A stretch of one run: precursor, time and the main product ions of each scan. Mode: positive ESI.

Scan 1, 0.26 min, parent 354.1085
85.0301 ... 11
118.0855 ... 7
127.0389 ... 23
143.0186 ... 29
144.0211 ... 6
145.0464 ... 8
155.0186 ... 17
161.0295 ... 32
162.0332 ... 6
167.0196 ... 10
173.0299 ... 28
174.0365 ... 6
183.0501 ... 10
185.0297 ... 33
186.0315 ... 5
187.0446 ... 5
197.0273 ... 9
203.0399 ... 29
204.0425 ... 8
215.0398 ... 13
227.0414 ... 9
245.0505 ... 100
246.0523 ... 19
247.0502 ... 11
257.0520 ... 6
263.0604 ... 16
275.0615 ... 11
305.0675 ... 6

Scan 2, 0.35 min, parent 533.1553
85.0303 ... 9
127.0384 ... 13
145.0478 ... 13
161.0278 ... 7
170.0342 ... 7
182.0338 ... 19
191.0390 ... 53
200.0443 ... 100
201.0483 ... 6
209.0490 ... 25
218.0532 ... 6
219.0171 ... 10
247.0434 ... 5
249.0282 ... 10
261.0279 ... 18
263.0592 ... 7
272.0652 ... 28
279.0383 ... 29
281.0699 ... 97
282.0719 ... 9
283.0683 ... 5
291.0393 ... 8
309.0479 ... 8
321.0504 ... 12
351.0618 ... 11
362.0953 ... 24
399.0825 ... 18
441.0962 ... 15

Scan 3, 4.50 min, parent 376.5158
117.0323 ... 11
145.0281 ... 71
146.0317 ... 8
149.0593 ... 11
177.0543 ... 100
178.0581 ... 16
181.0894 ... 6

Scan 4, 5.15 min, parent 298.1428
91.0510 ... 4
103.0549 ... 25
104.0579 ... 3
119.0483 ... 4
131.0483 ... 100
132.0499 ... 5
136.0549 ... 4
151.0730 ... 19
152.0768 ... 3
168.0035 ... 10

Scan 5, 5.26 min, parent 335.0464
180.0027 ... 6
280.0333 ... 24
281.0409 ... 8
295.0531 ... 48
296.0633 ... 7
313.0698 ... 5
320.0198 ... 16
335.0468 ... 100

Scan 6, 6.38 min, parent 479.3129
104.1068 ... 6
107.0879 ... 3
109.0981 ... 2
123.1174 ... 2
124.9995 ... 4
161.1316 ... 2
184.0734 ... 60
185.0736 ... 3
297.2413 ... 3
335.2583 ... 11
336.2610 ... 3
369.1982 ... 4
479.3142 ... 100

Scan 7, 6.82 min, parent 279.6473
81.0713 ... 5
86.0960 ... 11
104.1076 ... 54
105.1120 ... 8
112.9918 ... 30
118.9199 ... 11
125.0001 ... 32
131.0010 ... 25
136.9304 ... 33
139.0327 ... 13
148.0347 ... 5
149.0118 ... 20
150.0371 ... 8
154.9414 ... 34
162.9448 ... 14
163.0155 ... 9
166.0608 ... 5
172.9518 ... 20
180.9567 ... 24
181.0273 ... 5
184.0731 ... 100
190.9620 ... 20
192.9555 ... 6
198.9674 ... 22
210.9674 ... 6
216.9777 ... 24
228.9792 ... 22
258.0420 ... 7

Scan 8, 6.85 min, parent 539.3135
86.0976 ... 6
104.1073 ... 30
146.9809 ... 18
184.0759 ... 7
337.2058 ... 4
337.2736 ... 12
338.2743 ... 3
473.1989 ... 4
483.2481 ... 100
484.2554 ... 18
485.2526 ... 3
502.3290 ... 5
537.3047 ... 56
539.3149 ... 9

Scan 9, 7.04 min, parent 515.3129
86.0973 ... 3
104.1068 ... 34
146.9818 ... 17
184.0723 ... 4
313.2734 ... 23
314.2758 ... 3
415.2246 ... 3
459.2475 ... 100
460.2518 ... 16
478.3269 ... 8
485.7753 ... 2
515.3126 ... 3

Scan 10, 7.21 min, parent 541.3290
86.0971 ... 4
104.1070 ... 20
146.9810 ... 13
184.0729 ... 7
339.2895 ... 15
441.2416 ... 3
485.2636 ... 75
486.2643 ... 11
504.3492 ... 3
505.3486 ... 2
539.3182 ... 100
541.3250 ... 8

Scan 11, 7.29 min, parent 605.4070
121.0645 ... 4
127.0448 ... 3
145.0501 ... 3
215.1432 ... 4
229.1291 ... 3
247.1658 ... 4
257.1504 ... 4
277.2155 ... 11
295.2289 ... 9
317.2094 ... 12
317.2479 ... 38
318.2525 ... 13
383.3258 ... 3
407.3279 ... 7
425.3381 ... 8
426.3405 ... 5
437.2151 ... 6
438.2216 ... 5
443.3561 ... 16
444.3616 ... 6
563.3844 ... 5
605.4033 ... 100

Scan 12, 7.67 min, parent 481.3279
479.3185 ... 4
481.3289 ... 100

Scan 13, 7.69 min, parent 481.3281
184.0788 ... 5
479.3139 ... 4
481.3280 ... 100

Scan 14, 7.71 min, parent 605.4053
97.1020 ... 5
107.0860 ... 7
127.0396 ... 5
133.1024 ... 6
145.1006 ... 5
149.0598 ... 10
155.0841 ... 5
159.1175 ... 5
197.1345 ... 6
201.1269 ... 5
225.1616 ... 6
243.1731 ... 5
267.1710 ... 5
275.1695 ... 5
317.2469 ... 100
318.2510 ... 18
319.2620 ... 20
365.3195 ... 10
379.3390 ... 5
383.3314 ... 7
407.3309 ... 19
408.3340 ... 7
425.3394 ... 32
426.3502 ... 14
443.3548 ... 34
444.3576 ... 10
561.3835 ... 5
605.4136 ... 74

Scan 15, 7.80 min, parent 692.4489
184.0735 ... 100
185.0738 ... 7
692.4475 ... 10

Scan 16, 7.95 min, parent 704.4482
125.0000 ... 3
184.0728 ... 100
185.0759 ... 5
701.4597 ... 13
702.4659 ... 4
704.4522 ... 11

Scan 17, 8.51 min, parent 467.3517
465.3341 ... 26
467.3487 ... 100

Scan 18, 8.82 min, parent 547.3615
545.3461 ... 9
547.3622 ... 100

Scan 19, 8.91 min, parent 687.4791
313.2736 ... 3
335.2213 ... 6
391.2574 ... 4
684.4521 ... 6
685.4661 ... 24
687.4823 ... 100

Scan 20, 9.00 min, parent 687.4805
184.0736 ... 6
335.2259 ... 8
391.2436 ... 7
589.4796 ... 5
685.4624 ... 65
687.4802 ... 100

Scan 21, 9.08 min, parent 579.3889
104.1062 ... 6
184.0723 ... 24
233.0758 ... 7
265.1040 ... 4
267.1226 ... 8
313.2741 ... 5
523.3617 ... 8
545.3448 ... 18
577.3781 ... 11
579.3865 ... 100

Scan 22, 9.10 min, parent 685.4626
313.2720 ... 4
317.2092 ... 4
335.2213 ... 4
337.2760 ... 5
351.2599 ... 5
353.2275 ... 5
409.2530 ... 3
682.4495 ... 4
683.4442 ... 4
685.4660 ... 100

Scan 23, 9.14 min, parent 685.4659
287.0899 ... 3
335.2278 ... 4
337.2749 ... 6
353.2276 ... 3
391.2507 ... 4
531.3997 ... 4
683.4366 ... 6
685.4673 ... 100

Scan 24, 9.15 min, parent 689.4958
353.2322 ... 4
549.3688 ... 4
686.4717 ... 32
687.4113 ... 3
687.4766 ... 30
689.4950 ... 100

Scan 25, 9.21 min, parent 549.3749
411.3805 ... 4
547.3597 ... 20
549.3781 ... 100

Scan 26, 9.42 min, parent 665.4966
313.2738 ... 2
314.2752 ... 1
337.2727 ... 1
351.2185 ... 1
353.2331 ... 6
354.2234 ... 2
409.2613 ... 2
622.0271 ... 3
663.4803 ... 5
665.4963 ... 100

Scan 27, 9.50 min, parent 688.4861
117.0876 ... 24
313.1974 ... 25
339.2904 ... 40
340.2904 ... 27
353.2339 ... 50
389.2517 ... 31
409.2646 ... 40
493.3907 ... 20
505.3408 ... 35
679.4510 ... 20
685.4644 ... 100
686.4479 ... 52
688.4790 ... 21

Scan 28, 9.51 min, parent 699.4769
563.3798 ... 6
696.4807 ... 5
699.4799 ... 100

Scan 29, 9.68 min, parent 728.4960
275.1993 ... 5
277.2093 ... 3
293.2063 ... 5
447.2910 ... 5
589.4872 ... 9
590.4924 ... 5
599.4283 ... 4
728.4968 ... 100

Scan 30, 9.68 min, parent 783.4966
93.0704 ... 4
107.0873 ... 2
111.0820 ... 8
125.0963 ... 25
143.0698 ... 20
149.0969 ... 3
167.1073 ... 51
168.1122 ... 7
181.1227 ... 68
182.1260 ... 10
184.0317 ... 3
184.0730 ... 91
185.1175 ... 69
186.1186 ... 8
199.1334 ... 100
200.1365 ... 9
203.1301 ... 4
327.1752 ... 3
365.2309 ... 9
369.2262 ... 19
383.2429 ... 50
384.2473 ... 10
567.3483 ... 4
568.3500 ... 3
581.3767 ... 4
721.4758 ... 4
722.4979 ... 4
781.5438 ... 3

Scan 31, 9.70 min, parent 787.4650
167.1048 ... 3
181.1252 ... 6
184.0732 ... 100
185.0762 ... 6
186.1209 ... 3
199.1306 ... 4
784.5873 ... 2
787.4614 ... 40

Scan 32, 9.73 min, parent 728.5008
95.0876 ... 5
277.2162 ... 12
337.1048 ... 5
589.4823 ... 30
590.4901 ... 10
629.4779 ... 9
728.4984 ... 100

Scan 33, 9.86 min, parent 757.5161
184.0731 ... 100
185.0757 ... 4
757.5189 ... 52

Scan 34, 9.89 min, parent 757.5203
184.0736 ... 100
185.0759 ... 8
215.1391 ... 2
447.2971 ... 3
505.3297 ... 3
621.4252 ... 3
755.4949 ... 2
757.5179 ... 73

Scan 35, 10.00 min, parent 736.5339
184.0705 ... 1
482.3131 ... 1
575.5129 ... 1
597.4928 ... 1
619.4703 ... 1
733.5587 ... 1
736.5338 ... 100

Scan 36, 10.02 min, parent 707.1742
167.0501 ... 4
223.0656 ... 10
224.0633 ... 7
225.0458 ... 6
283.0519 ... 4
285.0079 ... 9
287.0045 ... 5
293.2132 ... 4
299.0609 ... 14
300.0706 ... 6
301.0610 ... 8
355.0771 ... 5
356.0667 ... 13
357.0712 ... 25
358.0673 ... 6
359.0257 ... 10
360.0289 ... 6
361.0261 ... 12
371.0994 ... 6
373.1024 ... 8
431.0910 ... 8
507.4016 ... 4
704.4771 ... 4
705.4600 ... 6
707.1682 ... 100

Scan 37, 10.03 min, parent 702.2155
73.0472 ... 6
149.0444 ... 7
223.0643 ... 52
224.0641 ... 10
225.0447 ... 24
266.9973 ... 6
281.0497 ... 10
285.0087 ... 28
286.0156 ... 10
297.0835 ... 8
298.0841 ... 7
299.0621 ... 61
300.0630 ... 17
301.0622 ... 10
341.0201 ... 11
355.0701 ... 100
356.0707 ... 30
357.0689 ... 13
358.0654 ... 6
359.0277 ... 43
360.0288 ... 16
361.0247 ... 8
371.1021 ... 28
373.0840 ... 10
429.0868 ... 26
430.0927 ... 12
431.0834 ... 7
698.9476 ... 7

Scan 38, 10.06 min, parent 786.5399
175.1318 ... 2
184.0728 ... 86
185.0767 ... 7
186.1250 ... 2
351.2527 ... 2
389.2512 ... 3
447.2914 ... 4
505.3386 ... 5
563.3773 ... 4
622.4239 ... 2
784.5757 ... 2
786.5393 ... 100

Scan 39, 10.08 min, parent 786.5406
99.0814 ... 2
157.1060 ... 2
157.1203 ... 2
175.1317 ... 2
184.0735 ... 67
185.0751 ... 5
186.1239 ... 2
233.1741 ... 2
389.2504 ... 2
447.2919 ... 4
448.2925 ... 1
505.3394 ... 2
563.3941 ... 2
564.3779 ... 2
621.4166 ... 4
679.4670 ... 2
737.5026 ... 1
784.5815 ... 2
786.5396 ... 100

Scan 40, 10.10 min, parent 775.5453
86.0972 ... 3
99.0819 ... 3
115.0756 ... 3
117.0900 ... 9
157.1045 ... 4
157.1219 ... 4
175.1331 ... 6
184.0728 ... 100
185.0761 ... 6
186.1237 ... 2
233.1692 ... 2
371.2418 ... 3
389.2487 ... 6
390.2522 ... 4
447.2907 ... 9
448.2952 ... 3
503.3197 ... 2
505.3375 ... 9
506.3397 ... 3
563.3773 ... 10
564.3772 ... 3
621.4143 ... 9
679.4520 ... 5
737.4940 ... 5
759.5712 ... 2
772.0199 ... 2
772.5475 ... 13
773.5540 ... 6

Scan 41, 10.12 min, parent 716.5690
135.1189 ... 3
247.2386 ... 5
262.2507 ... 7
264.2669 ... 9
272.2555 ... 6
282.2808 ... 14
283.2797 ... 4
300.2853 ... 5
306.2782 ... 3
518.4898 ... 5
519.4857 ... 3
534.4961 ... 3
536.5032 ... 100
537.5084 ... 40
538.5104 ... 4
554.5107 ... 26
555.5185 ... 8

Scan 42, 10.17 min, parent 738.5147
121.1010 ... 5
184.0712 ... 3
263.2343 ... 2
264.2418 ... 3
304.2646 ... 4
306.2796 ... 5
308.2944 ... 2
335.2568 ... 3
597.4891 ... 100
598.4924 ... 37
599.4954 ... 7
735.4838 ... 3

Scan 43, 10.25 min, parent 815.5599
175.1347 ... 3
184.0738 ... 21
185.0756 ... 2
186.1262 ... 3
389.2488 ... 2
390.2556 ... 2
447.2893 ... 2
505.3351 ... 3
506.3397 ... 1
563.3776 ... 2
621.4277 ... 3
633.5912 ... 1
679.4562 ... 2
737.4943 ... 2
795.5451 ... 4
813.6009 ... 1
815.5626 ... 100

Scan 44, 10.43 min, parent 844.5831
117.0911 ... 2
157.1074 ... 2
175.1344 ... 3
184.0717 ... 8
389.2513 ... 4
447.2949 ... 4
505.3381 ... 3
506.3418 ... 3
563.3822 ... 3
621.4185 ... 3
679.4586 ... 4
680.4589 ... 2
737.5135 ... 4
795.5478 ... 2
844.5815 ... 100

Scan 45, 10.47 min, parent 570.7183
570.6361 ... 5
570.7170 ... 82
571.0526 ... 100

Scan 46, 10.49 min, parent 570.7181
570.7196 ... 100
571.0544 ... 85

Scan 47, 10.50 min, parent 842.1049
117.0923 ... 88
142.1219 ... 42
184.0724 ... 100
186.1250 ... 81
389.2544 ... 54
447.2892 ... 45
505.3371 ... 95
563.3796 ... 66
621.4236 ... 100
622.4206 ... 55
659.5942 ... 36
660.5945 ... 32
679.4579 ... 91
680.4600 ... 47
737.5091 ... 51
738.5150 ... 53
795.5370 ... 72

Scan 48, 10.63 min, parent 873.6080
117.0930 ... 3
157.1011 ... 2
175.1326 ... 4
186.1231 ... 3
206.1413 ... 2
261.2267 ... 2
279.2334 ... 3
389.2508 ... 2
447.2878 ... 3
487.3284 ... 2
505.3359 ... 2
563.3694 ... 5
575.5013 ... 4
577.5165 ... 4
578.5247 ... 5
579.5281 ... 2
591.5015 ... 4
597.4866 ... 2
617.5134 ... 14
618.5191 ... 7
621.4151 ... 3
679.4700 ... 3
737.5064 ... 4
795.5480 ... 2
873.6017 ... 100

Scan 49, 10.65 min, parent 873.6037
87.0449 ... 1
115.0721 ... 1
117.0917 ... 1
157.1222 ... 2
175.1333 ... 4
186.1246 ... 2
206.1358 ... 1
279.2230 ... 1
389.2542 ... 3
447.2961 ... 2
505.3298 ... 3
506.3419 ... 1
563.3759 ... 3
577.5148 ... 4
578.5233 ... 3
591.5027 ... 4
592.5020 ... 1
597.4841 ... 2
617.5112 ... 7
618.5234 ... 2
621.4164 ... 4
622.4110 ... 1
679.4592 ... 3
680.4591 ... 1
737.4999 ... 3
795.5328 ... 2
853.5931 ... 2
873.6024 ... 100

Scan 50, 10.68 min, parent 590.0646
261.2205 ... 3
313.2726 ... 5
467.3073 ... 4
590.0652 ... 100

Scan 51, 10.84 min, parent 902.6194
81.0245 ... 1
81.0707 ... 2
115.0767 ... 2
117.0915 ... 2
163.1474 ... 2
175.1344 ... 2
186.1258 ... 3
244.1662 ... 2
247.2408 ... 2
261.2192 ... 2
265.2528 ... 4
279.2276 ... 3
339.2853 ... 2
447.2978 ... 1
505.3349 ... 3
563.3737 ... 3
603.5370 ... 17
604.5421 ... 6
615.4938 ... 2
617.5151 ... 30
618.5187 ... 14
619.5215 ... 4
621.4305 ... 2
679.4597 ... 3
795.5677 ... 2
853.5963 ... 2
899.7651 ... 3
902.6239 ... 100

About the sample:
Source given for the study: food metagenome
Instrument: maXis
Preparation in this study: Ethanol extraction of food samples; C18 reversed-phase UHPLC, Bruker maXis Impact QTOF, positive-mode data-dependent LC-MS/MS.
Method: C18 RP-UHPLC, positive mode LC-MS/MS, Bruker maXis Impact
Food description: beet pulp shreds with molasses 40
Material: Beet_pulp
Extract: ethanol
Study: GFOP - Food - Plate22 grain complex
